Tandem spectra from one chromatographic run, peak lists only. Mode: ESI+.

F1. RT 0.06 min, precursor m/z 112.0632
108.9584 15
98.0073 4
90.9477 52
89.0020 6
88.9524 5
72.9374 100
71.9405 8
70.9421 9

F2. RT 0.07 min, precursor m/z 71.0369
67.5102 19
60.9581 6
56.9653 100
55.0547 11

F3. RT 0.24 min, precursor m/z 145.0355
124.0150 4
123.9661 7
122.0194 100
121.9663 17
118.9676 6
102.9702 6
100.1120 28
99.0440 8
97.0076 9
84.9598 20

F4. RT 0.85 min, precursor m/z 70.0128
67.5102 21
56.9653 100

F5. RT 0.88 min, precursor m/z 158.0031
153.9560 11
146.9615 22
135.9456 12
131.9745 17
128.9509 23
125.9612 8
125.0027 100
113.9638 25
107.9517 4
106.9920 35
97.0076 36
90.9477 8
88.9685 5
78.9972 5
72.9374 8
55.9349 20

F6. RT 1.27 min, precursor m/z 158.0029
153.9560 14
146.9615 25
135.9456 16
131.9745 15
128.9509 33
125.9612 9
125.0027 100
113.9638 23
107.9505 5
106.9920 33
97.0077 34
90.9477 9
88.9685 7
78.9972 5
72.9374 7
55.9349 26

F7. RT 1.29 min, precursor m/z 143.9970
122.0194 100
121.9663 13
120.9809 7
120.0238 8
116.9720 5
102.9703 14
100.1132 7
99.0441 9
97.0077 7
84.9598 49

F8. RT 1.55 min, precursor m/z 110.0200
97.0095 6
96.0093 14
88.0042 7
87.0041 100
77.9989 4

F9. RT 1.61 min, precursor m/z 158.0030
153.9560 12
146.9615 26
135.9456 16
131.9745 10
128.9510 30
125.9612 10
125.0028 100
113.9639 15
107.9505 5
106.9920 33
97.0077 37
90.9477 8
88.9685 7
78.9973 5
72.9374 6
55.9349 25

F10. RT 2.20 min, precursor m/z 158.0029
153.9561 12
146.9616 25
135.9457 13
131.9745 8
128.9510 27
125.9612 9
125.0028 100
113.9639 10
107.9507 4
106.9920 34
97.0077 39
90.9478 6
88.9685 6
78.9972 5
72.9374 6
55.9349 22

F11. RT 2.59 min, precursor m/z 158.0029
153.9560 12
146.9615 24
135.9456 14
131.9745 8
128.9510 27
125.9612 8
125.0027 100
117.0701 15
113.9638 10
106.9920 35
97.0077 39
90.9476 6
88.9685 5
78.9973 6
72.9374 6
55.9349 26

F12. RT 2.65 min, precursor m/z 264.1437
216.1103 56
207.1014 100
183.1847 57
168.0224 48
155.0726 67
90.0751 52
85.9835 50
60.0901 49

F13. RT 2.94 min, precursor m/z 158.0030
153.9561 13
146.9615 25
135.9456 15
131.9745 8
128.9509 28
125.9613 8
125.0028 100
113.9639 9
107.9505 5
106.9921 31
97.0077 40
90.9476 8
88.9686 5
78.9973 5
72.9374 6
55.9349 26

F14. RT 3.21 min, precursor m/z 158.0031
153.9559 14
146.9615 27
135.9455 16
131.9745 8
128.9510 31
125.9613 8
125.0028 100
113.9637 7
107.9503 5
106.9920 34
97.0077 38
90.9477 6
88.9685 6
78.9971 6
72.9375 7
55.9349 28

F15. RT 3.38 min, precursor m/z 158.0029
153.9560 12
146.9616 27
135.9456 15
131.9746 8
128.9510 33
125.9611 8
125.0028 100
113.9637 7
107.9505 5
106.9920 32
97.0077 39
90.9477 8
88.9685 7
78.9980 5
72.9374 6
55.9349 28

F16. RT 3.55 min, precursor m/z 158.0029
153.9561 14
146.9615 26
135.9455 17
131.9745 12
128.9510 33
125.9614 10
125.0028 100
113.9640 10
107.9508 6
106.9920 33
97.0077 45
90.9477 10
88.9685 6
78.9979 5
72.9375 9
55.9349 32

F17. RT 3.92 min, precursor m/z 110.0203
97.0096 16
96.0093 16
88.0231 4
88.0043 19
87.0042 100
77.9988 5

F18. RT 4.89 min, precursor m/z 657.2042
618.1818 8
617.1796 47
616.1766 100
558.1666 15
557.1632 29

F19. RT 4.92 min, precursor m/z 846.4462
415.2115 12
281.1374 4
135.0806 29
120.0889 9
119.0857 100
107.0856 4

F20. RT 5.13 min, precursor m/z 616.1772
616.1767 100
559.1804 3
558.1664 21
557.1631 43
499.1651 3
498.1498 9
313.2787 4
89.0605 3

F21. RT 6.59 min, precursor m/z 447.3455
419.3336 5
340.0350 5
286.9353 5
183.0420 100
176.8733 5
155.0104 81
151.0983 5
149.0247 9
98.9843 45

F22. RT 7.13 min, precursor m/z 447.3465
184.0468 4
183.0419 100
155.0104 89
98.9842 30

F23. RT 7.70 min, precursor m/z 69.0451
69.0451 100
55.0422 1

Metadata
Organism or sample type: Mus musculus
Mass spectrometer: Q-Exactive
Preparation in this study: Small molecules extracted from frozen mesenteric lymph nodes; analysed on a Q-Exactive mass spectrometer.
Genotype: LDLR knockout
Material: mesenteric lymph node
Treatment: room air control
Medium: high-fat diet
Latitude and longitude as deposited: 32.84 N, 117.26 W
Time: 4 weeks
Title: Mouse Mesenteric Lymph Node Metabolites
Keywords: Mouse, Lymph Node
